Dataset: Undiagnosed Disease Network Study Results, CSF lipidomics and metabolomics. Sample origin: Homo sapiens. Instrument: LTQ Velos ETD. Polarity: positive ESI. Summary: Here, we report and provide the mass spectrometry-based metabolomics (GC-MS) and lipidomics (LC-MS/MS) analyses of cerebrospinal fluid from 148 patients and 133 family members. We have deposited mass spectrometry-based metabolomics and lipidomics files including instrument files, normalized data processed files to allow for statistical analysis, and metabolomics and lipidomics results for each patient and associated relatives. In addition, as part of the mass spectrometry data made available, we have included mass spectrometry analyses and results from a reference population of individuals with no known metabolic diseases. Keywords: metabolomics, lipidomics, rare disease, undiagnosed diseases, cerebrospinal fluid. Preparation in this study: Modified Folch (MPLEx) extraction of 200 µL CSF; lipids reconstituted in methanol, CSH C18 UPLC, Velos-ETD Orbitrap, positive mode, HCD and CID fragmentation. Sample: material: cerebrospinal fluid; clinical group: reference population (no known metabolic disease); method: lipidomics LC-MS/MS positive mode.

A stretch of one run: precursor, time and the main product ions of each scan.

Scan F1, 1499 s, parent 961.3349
peak_mz = np.array([925.7737,926.8046,943.7818,944.8148,945.6641])
RelativeIntensity = np.array([28,19,100,59,1])

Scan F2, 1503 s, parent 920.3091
peak_mz = np.array([147.0655,149.0447,207.0322,209.0114,221.0841,225.0428,239.0948,281.0509,285.0092,295.1027,299.0615,341.0172,355.0702,369.1212])
RelativeIntensity = np.array([23,35,36,5,100,46,19,45,3,21,19,3,10,6])

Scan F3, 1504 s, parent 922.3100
peak_mz = np.array([147.0655,149.0446,207.0323,221.0841,222.0847,223.0804,225.0426,226.0423,239.0948,281.0509,282.0500,283.0485,295.1041,299.0616])
RelativeIntensity = np.array([30,40,32,100,19,18,47,9,19,43,9,11,15,15])

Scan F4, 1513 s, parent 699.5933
peak_mz = np.array([251.2133,269.2205,357.2195,375.1730,385.2526,411.2610,429.2262,447.2179,681.4856])
RelativeIntensity = np.array([1,5,50,16,2,1,100,2,51])

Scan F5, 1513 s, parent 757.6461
peak_mz = np.array([105.0001,184.0735,253.0194,266.9993,269.0142,271.0303,341.0217,357.1643,443.1995,458.3333,505.3006,521.2972,672.6243,739.5170])
RelativeIntensity = np.array([25,11,100,15,61,11,8,18,11,21,22,12,11,17])

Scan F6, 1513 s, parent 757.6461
peak_mz = np.array([252.9930,443.1989,457.1584,458.3179,505.3022,521.3827,672.8328,697.7159,699.5726,721.5123,722.6483,738.7386,739.6981,757.6364])
RelativeIntensity = np.array([9,20,47,5,61,13,9,7,83,11,5,5,17,100])

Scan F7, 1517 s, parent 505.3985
peak_mz = np.array([207.1518,217.2448,253.0360,271.1216,417.5146,443.8745,446.0282,447.1878,447.8792,468.9947,473.1344,487.3999,488.3849,496.9909])
RelativeIntensity = np.array([15,20,100,17,15,16,21,22,18,26,19,75,57,90])

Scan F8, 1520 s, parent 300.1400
peak_mz = np.array([80.0996,106.0806,110.0901,214.9028,216.1678,240.2662,241.9517,253.9407,282.0105,283.2661])
RelativeIntensity = np.array([13,10,13,19,20,11,8,21,30,100])

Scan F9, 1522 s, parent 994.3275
peak_mz = np.array([147.0655,149.0447,207.0323,209.0113,221.0842,225.0428,239.0948,266.9988,281.0509,295.1028,299.0615,341.0176,355.0699,369.1215])
RelativeIntensity = np.array([21,36,35,6,100,50,19,3,50,16,21,4,11,5])

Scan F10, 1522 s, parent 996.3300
peak_mz = np.array([147.0654,149.0447,207.0321,221.0841,222.0847,223.0804,225.0427,226.0428,239.0947,281.0508,282.0515,283.0484,295.1028,299.0614])
RelativeIntensity = np.array([25,39,35,100,22,15,48,10,19,41,13,10,14,17])

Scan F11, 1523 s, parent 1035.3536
peak_mz = np.array([184.0733,224.9529,225.9534,226.9488,240.9481,241.9478,242.9454,243.9620,479.2350,494.2308,495.2245,985.7782,1017.6666,1018.6550])
RelativeIntensity = np.array([13,34,20,31,44,16,25,16,26,13,17,100,22,15])

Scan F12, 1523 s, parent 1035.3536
peak_mz = np.array([950.7998,974.8091,975.8987,976.7983,977.8688,985.8318,986.8190,998.8353,999.6912,1000.8739,1001.8380,1002.8434,1017.7103,1018.7557])
RelativeIntensity = np.array([6,3,4,5,4,25,8,3,7,9,100,25,37,12])

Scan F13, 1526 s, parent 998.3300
peak_mz = np.array([147.0655,149.0446,207.0321,221.0840,222.0848,223.0809,225.0428,226.0431,227.0392,239.0947,281.0508,282.0511,283.0483,299.0609])
RelativeIntensity = np.array([24,45,37,100,32,36,48,16,18,19,37,18,23,13])

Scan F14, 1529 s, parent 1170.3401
peak_mz = np.array([181.9372,211.2492,246.0670,254.2159,262.0109,324.6732,415.7536,605.1469,777.6496,933.4171,1152.8032,1153.7969])
RelativeIntensity = np.array([30,29,29,32,35,33,32,30,30,38,100,100])

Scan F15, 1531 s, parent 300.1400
peak_mz = np.array([144.1772,146.1684,160.0645,168.1106,176.1528,200.2113,239.9326,241.1630,259.1163,265.1020,268.1324,272.1096,282.2321,283.2876])
RelativeIntensity = np.array([15,9,14,19,9,8,10,11,7,8,9,11,100,35])

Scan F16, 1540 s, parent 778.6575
peak_mz = np.array([646.6149,718.6977,719.7648,731.5464,743.5779,760.6811,761.5897,762.4681,763.3776])
RelativeIntensity = np.array([2,1,1,4,100,18,33,2,2])

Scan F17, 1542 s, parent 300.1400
peak_mz = np.array([66.9429,142.9926,182.1419,232.1971,240.1793,240.8442,257.2676,282.3158,283.3492])
RelativeIntensity = np.array([32,31,15,12,24,11,6,100,31])

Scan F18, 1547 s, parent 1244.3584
peak_mz = np.array([426.1811,956.9934,1112.7557,1129.2574,1132.4705,1160.4714,1178.5614,1184.9653,1186.9735,1187.7589,1208.8593,1211.0171,1227.0404,1227.9803])
RelativeIntensity = np.array([8,8,13,10,8,7,7,26,8,11,22,10,100,79])

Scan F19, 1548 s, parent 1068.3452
peak_mz = np.array([221.0157,248.9773,265.0310,281.0953,295.0363,299.0814,369.0371,442.9566,1008.7656,1009.8713,1010.6360,1049.8462,1050.6879,1051.4811])
RelativeIntensity = np.array([41,4,6,46,66,4,100,9,6,10,4,21,17,11])

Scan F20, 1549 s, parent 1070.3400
peak_mz = np.array([221.0800,281.0168,282.9921,295.0756,296.0912,297.0801,369.1708,370.2015,371.1401,985.7017,1011.7595,1024.8083,1052.0951,1053.0316])
RelativeIntensity = np.array([33,25,18,95,32,20,100,49,37,22,13,19,20,39])

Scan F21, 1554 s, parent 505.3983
peak_mz = np.array([253.0326,263.2750,267.0880,269.0599,283.2513,375.1303,407.3137,445.2524,447.3496,449.3778,486.8185,487.4543,488.4297,496.9256])
RelativeIntensity = np.array([100,10,12,16,12,15,13,25,30,10,14,75,45,39])

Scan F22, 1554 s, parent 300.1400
peak_mz = np.array([69.0331,144.9886,152.0629,157.1728,168.0009,172.1787,189.0106,224.1950,245.2025,258.0840,270.2003,282.1097,283.2985])
RelativeIntensity = np.array([45,27,34,12,33,5,7,28,34,7,18,33,100])

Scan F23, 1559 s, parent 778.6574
peak_mz = np.array([479.6583,646.5898,718.7430,731.7236,743.5894,744.4125,760.6976,761.5975,762.5568,763.4379,764.7063])
RelativeIntensity = np.array([1,1,2,5,100,1,13,31,4,2,2])

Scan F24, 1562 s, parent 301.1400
peak_mz = np.array([300.9955,301.1452,301.2000])
RelativeIntensity = np.array([1,100,1])

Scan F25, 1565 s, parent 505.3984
peak_mz = np.array([252.9616,280.9937,282.0780,283.0422,301.0043,342.9903,375.1448,376.2534,417.0737,447.1859,469.4433,487.3350,488.2958,497.0622])
RelativeIntensity = np.array([100,17,31,24,11,11,16,14,26,15,13,54,50,59])

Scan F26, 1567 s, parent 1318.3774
peak_mz = np.array([721.4991,936.7037,1079.4419,1098.8585,1133.0243,1159.2612,1259.0380,1259.8644,1281.9397,1282.8772,1291.6510,1300.0486,1300.9784,1301.8341])
RelativeIntensity = np.array([7,8,9,8,6,7,7,17,14,12,8,100,20,29])

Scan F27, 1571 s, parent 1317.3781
peak_mz = np.array([222.7398,268.9357,303.1463,324.9350,357.9969,431.3622,738.4893,906.8781,930.7832,1005.7354,1081.4752,1092.4392,1298.9641,1299.9690])
RelativeIntensity = np.array([20,25,26,21,22,21,20,24,20,21,19,25,100,33])

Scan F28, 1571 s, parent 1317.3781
peak_mz = np.array([1039.7380,1184.5853,1232.8843,1254.6710,1256.9205,1257.7654,1258.7103,1259.6587,1268.8600,1280.7095,1281.6965,1288.3641,1298.9395,1299.9585])
RelativeIntensity = np.array([8,5,9,6,21,10,16,9,6,9,7,5,100,59])

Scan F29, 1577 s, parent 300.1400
peak_mz = np.array([155.0311,168.1645,171.0487,225.2610,232.1806,239.9531,241.1065,242.1075,245.1645,253.1312,282.2912,283.2933])
RelativeIntensity = np.array([9,9,11,10,28,37,8,5,19,15,100,62])

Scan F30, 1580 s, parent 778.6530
peak_mz = np.array([95.0854,109.1012,121.1010,135.1166,171.1197,184.0733,285.2424,493.4244,507.4406,519.4392,521.4565,522.5248,533.4561,535.4704])
RelativeIntensity = np.array([11,9,17,11,8,100,9,10,56,8,21,9,12,20])
